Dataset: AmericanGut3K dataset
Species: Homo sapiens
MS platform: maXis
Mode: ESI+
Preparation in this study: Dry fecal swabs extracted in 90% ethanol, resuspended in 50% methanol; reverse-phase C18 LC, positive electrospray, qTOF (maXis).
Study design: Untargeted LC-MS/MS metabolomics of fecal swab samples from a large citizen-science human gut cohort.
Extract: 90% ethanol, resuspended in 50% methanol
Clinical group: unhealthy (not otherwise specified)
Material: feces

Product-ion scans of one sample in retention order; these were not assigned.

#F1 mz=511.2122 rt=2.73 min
TOP: m/z 509.2206
MID: m/z 393.2100 / 451.2152
LOW: m/z 452.2187

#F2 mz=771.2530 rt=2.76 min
TOP: m/z 487.2378
HIGH: m/z 103.0380 / 156.0111 / 285.0213 / 488.2414
MID: m/z 147.0654 / 177.1125 / 191.0919 / 235.1180 / 279.1454 / 287.0161 / 441.2330
LOW: m/z 89.0588 / 103.0749 / 131.0726 / 133.0856 / 207.1288 / 286.0237 / 323.1718 / 367.1977 / 489.2354 / 525.1743

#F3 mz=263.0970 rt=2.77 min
TOP: m/z 263.0972
MID: m/z 139.0515 / 146.0427 / 155.0468 / 161.0657 / 168.0543 / 177.0464 / 181.0632 / 183.0785 / 190.0674 / 203.0747 / 212.0810 / 225.0888 / 234.0941
LOW: m/z 126.0444 / 133.0145 / 159.0496 / 195.0539 / 207.0556 / 233.0711 / 234.0687 / 240.0916

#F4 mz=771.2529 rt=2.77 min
TOP: m/z 487.2356
HIGH: m/z 103.0380 / 156.0123 / 285.0182 / 441.2335
MID: m/z 103.0772 / 133.0838 / 147.0670 / 175.0987 / 177.1138 / 191.0945 / 235.1185 / 287.0226 / 323.1729 / 488.2387
LOW: m/z 78.0429 / 89.0583 / 119.0703 / 209.1022 / 279.1466 / 411.2465 / 488.1938

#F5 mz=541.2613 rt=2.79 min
TOP: m/z 541.2620
MID: m/z 539.2681
LOW: m/z 134.1051 / 205.0166 / 219.0271 / 243.0677 / 262.0170 / 262.0800 / 263.0490 / 326.9570 / 381.1211 / 395.0944 / 418.1181 / 438.1299 / 439.1694 / 451.2137 / 452.2321 / 458.6912 / 465.1003 / 487.2474 / 525.1766 / 539.1718

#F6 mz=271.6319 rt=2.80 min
TOP: m/z 207.0535 / 227.1066 / 233.0703 / 249.1163 / 251.0809
HIGH: m/z 163.0258 / 181.0349 / 183.0773
MID: m/z 89.0613 / 113.9644 / 138.0498 / 143.0045 / 145.0150 / 156.0110 / 161.0645 / 189.0419 / 196.0874 / 205.0907 / 208.0573 / 240.1288 / 263.0998 / 270.1293

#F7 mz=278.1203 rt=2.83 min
TOP: m/z 278.1204
MID: m/z 139.0505 / 146.0433 / 159.0477 / 161.0609 / 177.0610 / 181.0404 / 181.0603 / 183.0772 / 190.0630 / 196.0874 / 203.0746 / 205.0909 / 227.1055 / 249.1175 / 251.0799
LOW: m/z 152.0570 / 160.0489 / 163.0271 / 183.9150 / 233.0698 / 256.1106

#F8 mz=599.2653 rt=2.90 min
TOP: m/z 599.2645
HIGH: m/z 597.2744
MID: m/z 539.2688
LOW: m/z 189.0418 / 201.1096 / 207.0567 / 218.0120 / 221.0709 / 233.0700 / 247.0871 / 251.0850 / 293.1388 / 321.1199 / 382.6759 / 481.2705 / 490.9934 / 497.2350 / 504.0662 / 511.2135 / 540.2696 / 541.2465 / 597.2079

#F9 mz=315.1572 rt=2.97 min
TOP: m/z 315.1575
MID: m/z 89.0586 / 103.0374 / 133.0866 / 144.0695 / 145.0165 / 154.0280 / 161.0645 / 163.0307 / 174.0738 / 207.0486 / 251.0822 / 277.1010 / 293.1456
LOW: m/z 134.0873 / 138.0533 / 151.0699 / 188.1050 / 210.1184 / 232.1366 / 233.0670 / 242.0549

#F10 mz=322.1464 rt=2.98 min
TOP: m/z 322.1465
MID: m/z 146.0431 / 155.0470 / 168.0533 / 174.0742 / 177.0603 / 181.0610 / 183.0772 / 189.0439 / 203.0773 / 205.0936 / 207.0578 / 227.1041 / 233.0687 / 247.1017 / 251.0793
LOW: m/z 148.0583 / 163.0287 / 181.0416 / 225.0900 / 277.0965 / 278.1186

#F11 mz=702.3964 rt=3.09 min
TOP: m/z 702.3963
LOW: m/z 643.2897 / 649.2991

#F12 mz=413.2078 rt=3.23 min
TOP: m/z 413.2066
MID: m/z 89.0590 / 103.0381 / 133.0850 / 177.1157 / 254.1422
LOW: m/z 103.0764 / 131.0671 / 151.0664 / 155.0991 / 166.0956 / 173.0789 / 181.0623 / 188.1061 / 195.0941 / 199.1263 / 210.1176 / 221.1385 / 239.1192 / 261.1323 / 402.2141 / 410.7021

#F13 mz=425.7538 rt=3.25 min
TOP: m/z 89.0592
HIGH: m/z 103.0370 / 133.0851 / 144.0784 / 177.1127 / 188.1002 / 210.1155 / 417.2426
MID: m/z 154.0267 / 166.0906 / 189.0399 / 199.1266 / 207.0520 / 221.1398 / 232.1288 / 276.1679 / 277.0992 / 406.2466 / 417.1912 / 417.7392 / 418.2507 / 424.1956

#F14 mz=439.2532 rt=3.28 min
TOP: m/z 89.0590 / 133.0851
HIGH: m/z 103.0397 / 166.0905 / 177.1117 / 188.1034 / 199.1246 / 210.1141 / 221.1386
MID: m/z 87.0443 / 131.0677 / 144.0776 / 178.1136 / 195.0956 / 217.1068 / 232.1273 / 239.1180 / 265.1676 / 283.1732 / 436.7232 / 437.2379 / 439.2501

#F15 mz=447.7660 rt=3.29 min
TOP: m/z 89.0588 / 133.0867 / 439.2535
HIGH: m/z 166.0901 / 177.1125 / 188.1053 / 210.1162 / 436.7749 / 437.2747
MID: m/z 144.0736 / 155.0979 / 190.1307 / 221.1372 / 232.1304 / 254.1455 / 298.1722 / 417.2350 / 428.2690 / 439.7576 / 440.2518 / 446.2072 / 447.7721

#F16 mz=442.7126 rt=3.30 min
TOP: m/z 442.7119
HIGH: m/z 103.0382
MID: m/z 89.0588 / 151.0658 / 173.0797 / 195.0945 / 217.1056 / 413.2107
LOW: m/z 87.0433 / 103.0744 / 104.0423 / 121.0865 / 133.0845 / 147.0655 / 177.1132 / 191.0892 / 207.1219 / 235.1194 / 239.1205 / 413.7125 / 440.2091 / 440.2385

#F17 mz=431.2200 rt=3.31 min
TOP: m/z 103.0388
HIGH: m/z 89.0587 / 147.0636 / 173.0814 / 195.0931 / 217.1051
MID: m/z 87.0432 / 103.0745 / 133.0845 / 151.0692 / 177.1125 / 191.0911 / 207.1257 / 235.1182 / 239.1209 / 261.1343
LOW: m/z 131.0681 / 147.1036 / 175.0961 / 182.0829 / 283.1447 / 297.1531

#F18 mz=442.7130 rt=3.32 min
TOP: m/z 442.7127
HIGH: m/z 103.0380
MID: m/z 89.0608 / 133.0852 / 173.0798 / 177.1124 / 191.0933 / 195.0956 / 221.1386 / 239.1196 / 283.1451
LOW: m/z 87.0446 / 103.0755 / 104.0426 / 151.0652 / 210.1161 / 217.1035 / 235.1179 / 261.1303 / 413.2142 / 413.7115 / 431.7256

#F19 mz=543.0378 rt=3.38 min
TOP: m/z 355.9727 / 357.9688
HIGH: m/z 266.0099 / 293.9894 / 312.0004 / 356.9774 / 543.0366
MID: m/z 89.0607 / 133.0860 / 267.0146 / 268.0067 / 275.0012 / 276.0067 / 295.9883 / 310.9919 / 313.9955 / 358.9776
LOW: m/z 191.9568 / 241.0046 / 258.9739 / 265.0044 / 327.9795

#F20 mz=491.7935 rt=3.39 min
TOP: m/z 89.0604 / 133.0856 / 177.1124 / 483.2841
HIGH: m/z 188.1040 / 483.7722 / 491.7903
MID: m/z 131.0727 / 140.0314 / 144.0758 / 149.0257 / 166.0888 / 193.0476 / 210.1185 / 221.1373 / 232.1345 / 251.0771 / 254.1442 / 480.8018 / 483.2375 / 483.7425 / 490.2509

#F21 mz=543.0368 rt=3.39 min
TOP: m/z 355.9710
HIGH: m/z 266.0110 / 293.9881 / 311.9981 / 356.9782 / 357.9681 / 543.0377
MID: m/z 191.9555 / 265.0027 / 267.0087 / 268.0084 / 276.0045 / 278.0013 / 294.9941 / 295.9873 / 310.9913 / 312.9922 / 313.9975 / 358.9786
LOW: m/z 309.9793 / 314.9981 / 327.9704

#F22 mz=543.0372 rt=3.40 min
TOP: m/z 355.9695 / 357.9698
HIGH: m/z 266.0125 / 293.9867 / 311.9977 / 356.9749 / 543.0414
MID: m/z 191.9551 / 265.0020 / 268.0093 / 275.0001 / 276.0051 / 277.0080 / 278.0042 / 294.9906 / 295.9862 / 296.9825 / 312.9984 / 314.0011 / 315.0012 / 327.9756 / 358.9792

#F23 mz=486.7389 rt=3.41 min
TOP: m/z 103.0388 / 486.7384
MID: m/z 89.0577 / 103.0747 / 131.0709 / 133.0849 / 147.0631 / 173.0801 / 177.1098 / 191.0927 / 195.0922 / 217.1095 / 239.1191 / 243.1553 / 261.1312 / 283.1453 / 305.1610 / 457.2444 / 484.2631
LOW: m/z 168.0633 / 218.1128 / 481.2596

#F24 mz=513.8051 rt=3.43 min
TOP: m/z 89.0591 / 133.0848 / 210.1180 / 232.1292 / 505.2949
HIGH: m/z 144.0775 / 166.0928 / 177.1119 / 188.1057 / 254.1388 / 505.7950 / 511.1797
MID: m/z 87.0447 / 90.0607 / 134.0895 / 188.0812 / 221.1395 / 243.1503 / 276.1546 / 503.3162 / 505.7623 / 506.2954

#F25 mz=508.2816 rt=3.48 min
TOP: m/z 103.0388
HIGH: m/z 89.0589 / 124.0823 / 133.0868 / 147.0633
MID: m/z 87.0429 / 102.0677 / 117.0919 / 140.0751 / 162.0866 / 177.1116 / 190.1193 / 191.0919 / 205.1280 / 206.1160 / 221.1398 / 228.1324 / 229.1291 / 235.1186 / 237.1353 / 239.1228 / 265.1656

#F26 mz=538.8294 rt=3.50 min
TOP: m/z 89.0587 / 103.0376 / 133.0849 / 177.1124
HIGH: m/z 80.0528 / 199.1265 / 221.1421
MID: m/z 87.0446 / 103.0725 / 146.0914 / 155.0964 / 164.1067 / 178.1154 / 190.1274 / 191.0894 / 195.0914 / 235.1172 / 243.1541 / 261.1356 / 305.1509 / 344.8308 / 371.2249

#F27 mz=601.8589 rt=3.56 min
TOP: m/z 89.0589 / 133.0856 / 177.1124 / 593.3480 / 593.8466 / 601.8569
HIGH: m/z 188.1052 / 232.1286 / 599.2291 / 599.3789
MID: m/z 144.0772 / 166.0888 / 221.1432 / 254.1399 / 265.1670 / 276.1544 / 582.3553 / 590.8606 / 591.3787 / 598.2731 / 599.8766 / 600.2384

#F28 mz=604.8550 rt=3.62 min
TOP: m/z 103.0381 / 133.0866
HIGH: m/z 89.0592 / 147.0669 / 177.1117
MID: m/z 173.0799 / 175.0944 / 195.0938 / 199.1269 / 207.1261 / 217.1035 / 219.1196 / 221.1378 / 239.1170 / 243.1503 / 250.1469 / 261.1353 / 262.1382 / 279.1451 / 283.1452 / 324.6916 / 597.8528

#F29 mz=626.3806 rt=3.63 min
TOP: m/z 623.0327
HIGH: m/z 624.0338
MID: m/z 89.0588 / 133.0869 / 177.1111 / 245.9386 / 541.0045
LOW: m/z 103.0363 / 147.0622 / 221.1383 / 247.9318 / 269.9415 / 287.9484 / 289.9438 / 353.9543 / 413.9712 / 456.9825 / 478.9866 / 540.0184 / 622.0481 / 623.3214 / 623.8649

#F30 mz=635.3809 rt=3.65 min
TOP: m/z 89.0589 / 103.0396 / 133.0846 / 633.3356 / 635.3757
HIGH: m/z 87.0435 / 124.0813 / 131.0686 / 146.0938 / 147.0637 / 151.0645 / 177.1106 / 191.0909 / 221.1371 / 627.3619 / 629.8409 / 633.8358
MID: m/z 173.0796 / 298.1589 / 506.7986 / 628.3514 / 629.3360

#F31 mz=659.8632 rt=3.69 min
TOP: m/z 103.0376 / 659.8683
HIGH: m/z 89.0576 / 133.0863 / 177.1084 / 657.3872 / 657.8824
MID: m/z 117.0732 / 151.0671 / 155.0985 / 191.0871 / 195.0927 / 221.1398 / 237.1354 / 247.0964 / 250.1398 / 279.1471 / 283.1455 / 374.6847 / 640.3716 / 648.8747 / 651.8525

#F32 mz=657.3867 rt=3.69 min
TOP: m/z 103.0381 / 133.0868 / 235.1189 / 657.3830
HIGH: m/z 89.0603 / 103.0737 / 104.0444 / 117.0893 / 124.0839 / 131.0680 / 177.1130 / 178.1186 / 191.0990 / 221.1337 / 239.1178 / 265.1667 / 302.6809 / 493.1332 / 651.8481 / 652.3685 / 655.3413 / 655.8616

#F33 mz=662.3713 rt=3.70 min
TOP: m/z 103.0379 / 659.8691 / 660.3703
HIGH: m/z 87.0446 / 89.0585 / 103.0758 / 133.0836 / 147.0660 / 177.1115 / 191.0881 / 235.1194 / 660.8635
MID: m/z 111.0445 / 124.0803 / 194.0811 / 217.1066 / 228.1247 / 265.1678 / 557.9988 / 608.6883 / 617.3444 / 648.5674

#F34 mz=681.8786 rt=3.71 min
TOP: m/z 103.0381 / 681.8786
HIGH: m/z 89.0593 / 177.1111 / 235.1182 / 679.3883 / 679.9055
MID: m/z 103.0747 / 131.0741 / 133.0831 / 135.0922 / 144.0783 / 147.0631 / 151.0695 / 188.1030 / 251.1466 / 305.1575 / 383.7502 / 458.8016 / 673.3615 / 673.8671 / 678.8610

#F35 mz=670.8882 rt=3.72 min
TOP: m/z 103.0370
HIGH: m/z 89.0585 / 133.0843 / 177.1132 / 235.1162 / 261.1285 / 265.1798 / 670.8806
MID: m/z 87.0447 / 100.9730 / 103.0756 / 201.1086 / 217.0998 / 259.1246 / 324.7002 / 367.1920 / 411.2270 / 436.4620 / 486.8357 / 649.7223 / 667.3898 / 669.3498

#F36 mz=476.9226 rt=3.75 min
TOP: m/z 89.0596 / 133.0868
HIGH: m/z 103.0379 / 124.0813 / 146.0937 / 151.0640 / 173.0794 / 177.1107 / 221.1365 / 473.9028
MID: m/z 87.0414 / 131.0690 / 134.9639 / 144.0776 / 147.0717 / 154.0280 / 155.1004 / 165.0726 / 175.0966 / 181.0623 / 196.0980 / 207.0521

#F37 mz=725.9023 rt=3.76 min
TOP: m/z 89.0579 / 103.0400 / 723.4211 / 723.9351 / 725.8983
HIGH: m/z 177.1097 / 191.0869 / 280.6921
MID: m/z 125.0946 / 151.0656 / 159.0976 / 219.1347 / 225.0673 / 228.1281 / 443.0307 / 449.2290 / 567.3184 / 667.5285 / 692.7217 / 697.9197 / 710.3085 / 715.9169

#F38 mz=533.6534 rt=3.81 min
TOP: m/z 89.0598 / 133.0851 / 177.1114
HIGH: m/z 102.0674 / 117.0934 / 166.0921 / 199.1247 / 254.1423 / 302.9826
MID: m/z 144.0730 / 221.1150 / 223.8493 / 232.1268 / 233.0726 / 285.1454 / 291.8129 / 296.2008 / 320.1897 / 337.1526 / 503.3033 / 528.3211 / 531.2850

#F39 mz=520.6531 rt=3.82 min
TOP: m/z 89.0587 / 133.0857 / 177.1123
HIGH: m/z 80.0548 / 87.0448 / 103.0377 / 124.0831 / 134.0906 / 146.0941 / 155.0956 / 173.0779 / 221.1371
MID: m/z 102.0676 / 144.0710 / 175.0980 / 188.0986 / 195.0921 / 235.1114 / 239.1164 / 243.1530 / 255.1321 / 515.5977

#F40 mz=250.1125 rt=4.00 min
TOP: m/z 182.0477 / 250.1099
MID: m/z 133.8799 / 134.0444 / 135.0516 / 145.1029 / 167.0271 / 182.0155 / 183.0440 / 194.0581 / 208.8648
LOW: m/z 165.0265

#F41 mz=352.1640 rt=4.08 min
TOP: m/z 185.0265 / 333.1497
HIGH: m/z 171.0140 / 199.0469 / 213.0574 / 241.0871 / 311.1701 / 334.1489
MID: m/z 112.1141 / 159.1176 / 164.0909 / 172.0117 / 186.0303 / 200.0450 / 209.0686 / 227.0701 / 231.0653 / 245.0828 / 255.1063 / 270.1297 / 335.1500 / 352.1690

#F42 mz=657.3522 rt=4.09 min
TOP: m/z 311.1635
HIGH: m/z 213.0660
MID: m/z 89.0621 / 100.0753 / 139.1073 / 171.0103 / 177.1022 / 183.1362 / 185.0226 / 199.0412 / 231.0850 / 301.1546 / 309.1620 / 325.1393 / 329.1757 / 332.2637 / 347.8103 / 491.0516 / 559.9960 / 592.3589 / 633.8395 / 655.3061

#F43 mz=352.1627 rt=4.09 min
TOP: m/z 171.0102 / 333.1486
HIGH: m/z 185.0263 / 311.1629 / 334.1522
MID: m/z 81.0708 / 85.0974 / 98.9189 / 109.1031 / 115.0514 / 165.0535 / 173.1340 / 186.0345 / 195.0332 / 199.0446 / 227.0778 / 227.1983 / 228.1368 / 241.0813 / 242.0938 / 329.1792 / 335.1120

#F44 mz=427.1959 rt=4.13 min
TOP: m/z 427.1948
HIGH: m/z 385.1377
MID: m/z 105.0704 / 165.1266 / 171.0072 / 185.0282 / 227.0650 / 278.0077 / 285.1696 / 303.1923 / 305.0410 / 307.1535 / 355.2553 / 368.1444 / 384.1007 / 386.1420 / 403.1434 / 405.2590 / 407.3033 / 408.2210 / 421.1553 / 425.1501

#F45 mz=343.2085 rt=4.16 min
TOP: m/z 343.2110
MID: m/z 97.1014 / 161.1001 / 185.0228 / 187.1452 / 199.0464 / 205.1593 / 212.9520 / 229.1882 / 231.1375 / 251.1745 / 261.1837 / 309.1521 / 327.1623 / 341.2076
LOW: m/z 117.0709 / 147.0797 / 167.0210 / 179.0856 / 242.2001 / 309.1986 / 325.1934

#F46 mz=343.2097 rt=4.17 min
TOP: m/z 343.2094
HIGH: m/z 185.0269
MID: m/z 83.0498 / 85.1002 / 97.0983 / 111.0771 / 131.0865 / 167.0192 / 171.0164 / 172.1266 / 197.0854 / 213.0576 / 217.0531 / 227.0735 / 231.0700 / 241.0846 / 267.1661 / 283.0252 / 322.1830 / 327.1599 / 333.2059 / 341.1244

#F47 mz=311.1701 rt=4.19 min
TOP: m/z 171.0094 / 185.0259 / 199.0435
MID: m/z 85.0978 / 107.0476 / 123.1032 / 173.1292 / 186.0315 / 195.0481 / 209.0634 / 227.0743 / 231.0600 / 309.2159
LOW: m/z 111.0265 / 111.1161 / 117.0726 / 177.0410 / 197.0253 / 200.0459 / 223.0761 / 225.0560 / 253.1936

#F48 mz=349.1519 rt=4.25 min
TOP: m/z 81.0677 / 93.0715 / 95.0887 / 171.0748 / 193.2073 / 211.1319 / 267.2423 / 271.1616 / 311.1291 / 313.2347 / 347.0986 / 347.1719 / 347.1990
HIGH: m/z 109.0985 / 178.0467 / 212.1409 / 248.8705 / 248.9816 / 263.1625 / 269.0007 / 288.1207 / 309.9548

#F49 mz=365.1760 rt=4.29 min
TOP: m/z 347.1664 / 365.1733
HIGH: m/z 171.0099 / 185.0285 / 199.0400 / 325.1840
MID: m/z 127.1505 / 131.0808 / 167.1406 / 209.0651 / 217.0517 / 227.0706 / 241.0816 / 269.1189 / 283.1472 / 302.8841 / 307.1571 / 327.1899 / 343.1920 / 348.1687 / 349.2582 / 363.2580

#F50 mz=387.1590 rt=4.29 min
TOP: m/z 387.1628
HIGH: m/z 353.2462
MID: m/z 99.0792 / 115.9589 / 133.9699 / 145.0979 / 155.0882 / 160.0641 / 175.0752 / 193.1053 / 199.1472 / 203.0527 / 211.1542 / 227.1501 / 243.1706 / 275.1151 / 335.2370 / 350.2032 / 351.2011 / 361.0277 / 372.1590 / 385.2332

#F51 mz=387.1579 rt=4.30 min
TOP: m/z 387.1595
MID: m/z 95.0808 / 102.0582 / 155.1133 / 165.0992 / 199.1473 / 204.8435 / 215.1088 / 283.9517 / 293.1850 / 304.1720 / 307.9390 / 342.2580 / 345.1578 / 351.2315 / 352.2285 / 353.2466 / 355.2203 / 362.2289 / 366.9878 / 371.2587 / 385.2206

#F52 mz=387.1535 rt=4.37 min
TOP: m/z 387.1581
HIGH: m/z 385.1555
MID: m/z 183.1159 / 187.1475 / 202.0978 / 241.0990 / 245.1662 / 317.2462 / 353.6978 / 366.0194 / 371.2281 / 376.9973
LOW: m/z 121.0614 / 131.9847 / 141.0926 / 169.0985 / 194.1056 / 201.1653 / 213.1625 / 231.1779 / 384.8889 / 385.2290

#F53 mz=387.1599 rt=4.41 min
TOP: m/z 387.1587
MID: m/z 106.0727 / 139.1077 / 163.1135 / 194.1011 / 200.0242 / 201.0844 / 210.1449 / 265.1560 / 309.2433 / 319.1135 / 353.2520 / 385.1499 / 385.1913 / 385.2682
LOW: m/z 157.1036 / 169.0892 / 183.1000 / 237.0965 / 347.1252 / 368.7145 / 385.2948

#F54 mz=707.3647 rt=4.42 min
TOP: m/z 365.1753
HIGH: m/z 363.1671 / 364.1582
MID: m/z 88.1188 / 133.0880 / 183.1331 / 197.1490 / 223.0600 / 347.1681 / 365.9988 / 366.1764 / 368.1916 / 369.1826 / 385.0038 / 402.1481 / 417.1575 / 504.1680 / 525.3158 / 622.0373 / 701.0746 / 704.9144 / 705.3926

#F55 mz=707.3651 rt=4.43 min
TOP: m/z 365.1751
HIGH: m/z 347.1659 / 363.1673
MID: m/z 88.0719 / 90.0600 / 133.0842 / 217.1118 / 239.1660 / 255.1629 / 311.2354 / 328.1583 / 349.1693 / 355.0403 / 360.2253 / 366.1468 / 366.1863 / 385.0928 / 417.1695 / 542.3249 / 548.6175 / 704.3930 / 705.3755

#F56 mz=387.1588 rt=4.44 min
TOP: m/z 387.1535
MID: m/z 99.0788 / 143.0833 / 223.0882 / 252.9569 / 285.2555 / 345.2196 / 369.2258 / 373.1302 / 385.1439
LOW: m/z 99.0232 / 202.1065 / 227.9271 / 322.1019 / 354.2910

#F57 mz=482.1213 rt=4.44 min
TOP: m/z 295.0575
HIGH: m/z 190.0322 / 296.0616 / 397.1165 / 482.1184
MID: m/z 111.0782 / 117.0893 / 142.0350 / 173.0701 / 189.0802 / 250.0728 / 295.0119 / 297.0485 / 373.0740 / 396.0974 / 398.1131 / 398.1615 / 399.1528 / 415.1313 / 418.1660 / 433.1551 / 459.2881

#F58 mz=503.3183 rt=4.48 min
TOP: m/z 503.3147
MID: m/z 79.0601 / 89.0594 / 116.0560 / 117.0923 / 161.1301 / 175.1369 / 183.1403 / 187.1488 / 247.1388 / 271.1943 / 275.7905 / 317.0351 / 326.0828 / 394.2131 / 440.3223 / 443.1186 / 443.3079 / 496.7600 / 501.1247 / 501.2582 / 501.3141

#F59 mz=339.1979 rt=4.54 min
TOP: m/z 171.0100 / 185.0268 / 199.0441
HIGH: m/z 213.0599
MID: m/z 85.1012 / 91.0586 / 100.0258 / 117.0668 / 123.0252 / 125.1360 / 126.0283 / 144.0903 / 147.0755 / 163.0566 / 173.0058 / 201.2566 / 225.0666 / 227.0737 / 263.1061 / 303.2246 / 318.9110 / 323.1678

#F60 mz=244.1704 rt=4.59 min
TOP: m/z 244.1707
MID: m/z 159.0656
LOW: m/z 146.0594 / 160.0678 / 172.0764 / 201.0541 / 226.0251 / 229.1002

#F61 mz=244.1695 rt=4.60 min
TOP: m/z 244.1716
MID: m/z 159.0711 / 172.0779 / 242.2813
LOW: m/z 121.0145 / 153.1291 / 187.0898 / 200.1021 / 202.1190 / 212.8657 / 222.0018

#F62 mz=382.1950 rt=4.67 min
TOP: m/z 121.0982 / 171.0102 / 321.1674 / 382.1926
HIGH: m/z 85.1017 / 91.0022 / 155.0987 / 169.0949 / 172.0104 / 173.1054 / 180.1433 / 183.1199 / 185.0278 / 197.0619 / 213.1255 / 261.1423 / 298.7194 / 322.1711 / 339.2285 / 343.2256 / 357.2185 / 380.1986

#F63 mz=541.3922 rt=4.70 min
TOP: m/z 117.0908
HIGH: m/z 175.1335 / 233.1725
MID: m/z 115.0735 / 119.0554 / 119.0945 / 131.0882 / 133.0594 / 168.1047 / 176.1351 / 271.1784 / 305.2230 / 349.2489 / 406.4108 / 486.9608 / 492.0824 / 499.3495 / 525.2983 / 533.2588 / 539.0992 / 539.2150 / 539.2817
